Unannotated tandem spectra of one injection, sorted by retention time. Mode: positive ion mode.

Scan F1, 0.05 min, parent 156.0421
72.9373 72
73.9377 30
74.0966 193
102.9482 18
112.0523 18
113.9637 60
114.9648 63
130.0627 124
131.9744 26
132.9582 38
132.9758 27
156.0420 999

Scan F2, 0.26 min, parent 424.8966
90.9765 999
220.9342 659
288.9218 328

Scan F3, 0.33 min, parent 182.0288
116.9660 128
130.9818 170
144.9975 111
156.9978 83
159.0130 999

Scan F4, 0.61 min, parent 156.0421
72.9374 92
73.9376 35
74.0967 147
90.9476 37
91.9482 29
113.9636 85
114.9655 79
115.9639 53
130.0629 117
131.9737 39
132.9581 27
132.9768 43
133.9741 27
141.9591 19
156.0419 999

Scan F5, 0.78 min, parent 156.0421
64.0914 16
72.9374 50
73.9380 18
74.0965 189
90.9478 21
113.9636 64
114.9651 49
115.9639 26
130.0627 108
131.9742 35
132.9581 23
132.9764 27
156.0419 999

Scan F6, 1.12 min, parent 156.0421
72.9373 71
73.9377 30
74.0967 166
90.9479 27
91.9478 20
113.9635 63
114.9477 26
114.9665 53
115.9640 32
130.0627 114
131.9740 40
132.9586 26
132.9766 22
156.0420 999

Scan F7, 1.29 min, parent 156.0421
55.9964 14
72.9374 37
73.9375 22
74.0966 121
90.9474 26
91.8984 17
113.9635 70
114.9485 17
114.9650 39
115.9635 24
130.0627 104
131.9738 28
132.9581 26
132.9760 28
156.0419 999

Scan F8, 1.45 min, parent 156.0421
72.9374 44
74.0966 159
90.9475 39
106.8811 19
113.9634 63
114.9654 61
130.0629 103
131.9741 53
132.9582 27
132.9761 38
156.0419 999

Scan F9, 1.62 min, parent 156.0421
54.0167 17
65.0893 17
70.9606 18
72.9373 67
73.9377 41
74.0966 164
113.9636 52
114.9650 62
130.0623 126
131.9732 21
132.9581 20
156.0419 999

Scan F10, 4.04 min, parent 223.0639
83.9551 163
86.0816 157
102.9538 165
127.8687 160
129.8991 153
176.9801 370
199.9967 388
223.0636 999

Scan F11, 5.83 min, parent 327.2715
77.0055 133
83.0855 65
89.0594 43
95.0158 999
147.1073 46
170.7924 52
310.3100 191
327.2712 271

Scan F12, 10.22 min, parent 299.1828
55.9818 43
64.9777 57
85.9947 64
89.0938 47
90.9768 65
111.8554 58
148.8519 53
162.0551 52
180.2285 64
202.8575 54
227.0531 58
253.1759 108
299.1828 999

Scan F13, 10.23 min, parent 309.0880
90.9765 187
227.0350 137
228.0189 113
229.0143 100
268.0613 999
309.0880 135

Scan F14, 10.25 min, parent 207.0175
115.9639 999
116.9717 55
133.9744 366
156.9904 55
165.9907 84
184.0012 144

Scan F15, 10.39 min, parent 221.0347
84.9598 103
154.0285 131
156.9699 54
192.9098 43
198.0181 999
221.0341 101

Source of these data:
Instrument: Q Exactive
Preparation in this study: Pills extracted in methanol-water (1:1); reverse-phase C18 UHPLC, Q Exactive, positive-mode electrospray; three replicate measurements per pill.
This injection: extract: methanol-water (1:1); drug class: phosphodiesterase 5 inhibitor; material: drug tablet or capsule; method: C18 reverse phase, positive ESI, Q Exactive
Project: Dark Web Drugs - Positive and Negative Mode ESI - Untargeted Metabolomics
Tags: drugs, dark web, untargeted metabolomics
